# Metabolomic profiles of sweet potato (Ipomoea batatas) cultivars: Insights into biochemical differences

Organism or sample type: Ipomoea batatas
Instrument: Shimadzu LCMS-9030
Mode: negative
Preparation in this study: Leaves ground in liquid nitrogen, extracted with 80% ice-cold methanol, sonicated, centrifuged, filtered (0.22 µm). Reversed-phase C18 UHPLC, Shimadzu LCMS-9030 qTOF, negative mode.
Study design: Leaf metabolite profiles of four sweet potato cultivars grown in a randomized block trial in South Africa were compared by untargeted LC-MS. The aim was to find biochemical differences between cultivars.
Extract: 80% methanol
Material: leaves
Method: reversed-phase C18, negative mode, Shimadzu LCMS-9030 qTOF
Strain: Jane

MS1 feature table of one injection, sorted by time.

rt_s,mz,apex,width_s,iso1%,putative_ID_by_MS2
256,515.2497,4.1e3,4,-,
256,574.1659,2.6e4,5,-,
257,619.2409,1.8e4,6,41,
257,455.1663,5.3e3,8,-,
257,454.1741,1.3e4,5,-,
257,469.1754,1.2e4,5,-,
257,575.2512,9.8e3,8,-,
257,589.1938,7.1e3,5,-,
258,453.1709,4.8e4,5,-,
259,949.6731,3.2e4,5,59,
259,444.2609,1.2e4,4,-,
259,349.0505,1.0e4,5,-,
259,621.2203,1.0e4,6,-,
260,535.2195,5.9e4,5,32,C27H35O11-
260,939.6443,1.1e4,5,58,
260,493.2108,5.0e3,3,27,
260,375.2027,8.4e3,5,28,
260,439.1520,6.6e3,5,-,
260,609.1992,4.5e3,5,-,
260,899.2061,4.9e3,8,-,
260,565.2343,4.6e3,4,37,
261,385.0936,3.9e3,5,-,
262,647.2773,4.6e3,12,47,C33H43O13-
262,716.3027,4.1e3,5,31,
262,673.2889,7.2e3,5,-,
262,661.2515,4.6e3,7,39,
262,759.2897,1.4e4,5,47,
262,493.2287,1.3e4,6,30,C22H37O12-
262,667.2893,5.1e3,7,26,
262,434.2190,6.3e4,5,28,
263,715.2993,7.9e3,5,-,
263,621.2927,1.3e4,7,37,C32H45O12-
264,665.2827,4.8e4,6,38,C33H45O14-
264,337.1331,5.3e3,5,24,
264,414.1600,1.0e4,7,24,
265,631.2078,1.1e4,6,36,
266,549.2354,6.3e3,7,40,
266,579.2824,6.5e3,7,35,
268,553.2278,4.1e3,8,-,
268,492.2971,9.3e3,5,34,C27H42NO7-
268,729.2791,3.9e3,5,-,
268,487.2557,6.7e4,6,28,
268,445.2453,1.2e4,15,30,
268,479.1963,7.3e3,6,23,
269,599.2749,4.0e3,6,-,
270,390.1928,5.8e3,5,26,
270,421.0701,4.1e3,5,28,C20H18ClO8-
271,385.0934,1.2e4,5,-,
271,403.1979,2.1e4,5,23,
272,485.2402,1.2e4,6,31,
272,361.1872,5.8e3,6,25,
272,443.2292,4.7e3,8,-,
273,327.2179,1.5e4,6,-,
273,295.1221,7.5e3,6,16,
273,757.3882,6.6e3,5,46,
273,919.4414,6.1e3,5,-,
274,315.1274,8.4e3,6,19,
275,537.1024,6.9e3,75,-,C25H22NaO12-
275,225.0716,4.8e3,6,15,
276,661.2511,4.3e3,6,-,
276,416.2080,4.7e3,5,-,
277,603.2821,1.9e4,16,38,
277,647.2721,6.4e4,10,36,C33H43O13-
279,213.1495,8.1e4,5,14,
281,601.2666,6.9e3,7,-,
281,559.2560,5.3e3,6,-,
281,920.4451,4.3e3,5,43,
281,645.2566,1.5e4,7,-,
282,919.4413,1.0e4,5,-,
282,646.2598,6.0e3,6,-,
283,585.1966,4.6e3,6,41,
284,563.2145,9.6e4,5,31,
285,519.2244,4.3e4,6,33,
286,727.2637,4.4e3,5,-,
287,207.1390,5.8e3,5,18,
289,477.2139,2.3e4,6,-,C25H33O9-
290,478.2173,6.8e3,6,-,
290,285.2073,4.6e3,5,21,
290,561.2716,1.2e4,16,-,C30H41O10-
291,581.2876,4.2e3,6,37,
291,562.2751,4.3e3,15,-,
292,287.2228,6.5e3,5,20,
292,321.1381,4.2e3,6,23,
292,293.1760,2.0e4,6,22,C17H25O4-
296,239.0877,6.1e3,7,15,
298,553.2274,4.6e3,6,-,
299,487.2556,1.0e5,6,26,
299,841.4090,5.7e3,7,45,
303,445.2450,1.2e4,7,26,
308,603.2823,4.9e3,6,-,
308,647.2723,9.2e3,7,39,C33H43O13-
314,521.2768,5.4e3,12,-,C28H41O9-
314,903.4464,5.7e3,5,46,
323,286.2389,5.8e3,6,20,
325,309.2075,8.5e3,6,21,
328,447.2397,2.2e4,6,30,
330,449.2547,1.6e4,6,29,C25H37O7-
332,471.2603,5.0e3,7,-,
333,447.1350,4.5e3,7,23,
335,747.3038,4.0e3,20,-,
341,717.2931,8.1e3,11,-,
344,631.2771,5.9e3,6,42,
344,471.2607,4.3e3,8,35,
345,587.2872,4.0e3,8,-,
347,431.2447,1.3e4,6,28,
347,433.2592,5.2e3,5,-,C25H37O6-
360,293.2123,3.1e4,6,20,
362,719.3512,1.0e4,6,40,
363,493.2815,1.4e4,6,-,
363,461.2549,1.3e4,6,29,
364,494.2850,4.6e3,6,26,
365,463.2705,1.4e4,6,29,
366,719.2226,1.3e4,6,61,
370,557.2978,1.7e4,3,32,
372,723.1962,4.6e3,6,-,
372,721.9953,4.0e3,5,-,
372,723.1028,4.4e3,6,31,
373,721.6068,4.0e3,5,84,
373,771.3590,1.2e4,7,-,
373,723.2247,4.0e3,7,-,
373,773.3377,1.6e4,14,-,
373,721.3670,5.8e5,14,51,
373,711.3379,9.0e4,13,38,
373,738.3570,7.3e3,6,40,
373,721.5734,7.1e3,6,-,
373,775.2868,6.9e3,13,-,
373,757.3432,4.3e3,14,-,
373,722.6852,4.0e3,5,-,
373,675.3613,1.0e5,7,37,
373,807.3128,7.7e4,14,51,
373,722.5572,7.3e3,12,48,
373,772.3625,4.9e3,6,-,
373,722.5903,4.2e3,6,-,
374,397.1358,8.4e3,7,23,
374,779.3252,4.2e3,15,-,
374,789.3541,3.3e4,14,-,
374,794.2998,1.5e4,15,42,
374,774.3413,6.2e3,14,-,
374,805.3196,6.0e3,14,-,
374,723.2559,5.1e3,4,35,
374,723.5303,4.9e3,4,-,
375,722.0924,4.2e3,4,-,
375,790.3575,1.4e4,14,30,
375,722.1825,4.1e3,6,-,
375,723.1575,4.8e3,6,-,
375,777.2869,4.1e3,15,-,
375,722.0657,4.0e3,5,-,
376,722.0315,4.1e3,5,-,
377,703.2275,7.0e3,6,55,
377,789.1737,6.6e3,5,-,
378,558.3012,4.0e3,5,-,
378,790.1761,4.6e3,5,-,
380,793.2972,3.1e4,15,-,
380,721.5103,3.9e3,3,-,
381,721.5719,5.5e3,5,-,
381,722.5263,5.4e3,6,76,
381,721.4780,5.2e3,3,-,
381,675.5244,4.2e3,2,-,
382,675.5125,4.3e3,1,-,
382,445.2601,5.6e3,6,32,C26H37O6-
382,477.2864,4.2e3,6,31,
383,575.2543,1.6e4,10,32,
384,723.2087,7.1e3,5,39,
385,733.2382,3.5e4,7,55,
385,527.2873,3.3e4,6,-,C27H43O10-
385,819.1844,2.5e4,5,66,
385,721.5546,7.6e3,2,-,
385,822.1868,4.5e3,5,29,
386,821.1858,9.9e3,6,-,
386,528.2906,9.7e3,6,-,
387,311.2020,1.4e4,5,27,C21H27O2-
387,347.1720,1.4e4,4,-,
388,348.1739,4.1e3,4,-,
388,783.2305,6.9e3,8,49,
389,265.1483,1.1e4,9,16,
389,561.4515,4.3e3,6,-,
389,560.4769,5.5e3,7,-,
389,513.3079,2.7e4,6,31,
389,613.2334,1.1e4,6,45,
389,559.9832,5.1e3,4,-,
389,559.8432,4.2e3,5,-,
390,559.3137,5.9e5,13,43,
390,549.2847,9.7e4,7,32,
390,611.2851,1.2e4,13,35,
390,609.3058,8.9e3,7,-,
390,559.6574,4.6e3,1,-,
390,277.2175,9.7e3,13,21,
390,560.0314,4.6e3,4,64,
391,406.2608,4.2e3,6,32,
391,576.3039,4.7e3,6,-,
391,559.8664,4.4e3,1,-,
391,502.2950,1.1e4,14,-,C25H45NO7P-
392,552.2862,1.3e4,13,26,
392,688.2357,4.7e3,6,-,
392,560.8714,3.9e3,5,-,
393,474.2635,2.5e4,6,28,LPE 18:3; C23H42NO7P [M-H]-
393,687.2325,8.0e3,6,-,
393,630.3041,4.4e3,8,-,
393,562.3169,6.6e4,8,29,
393,677.3766,6.0e3,6,43,
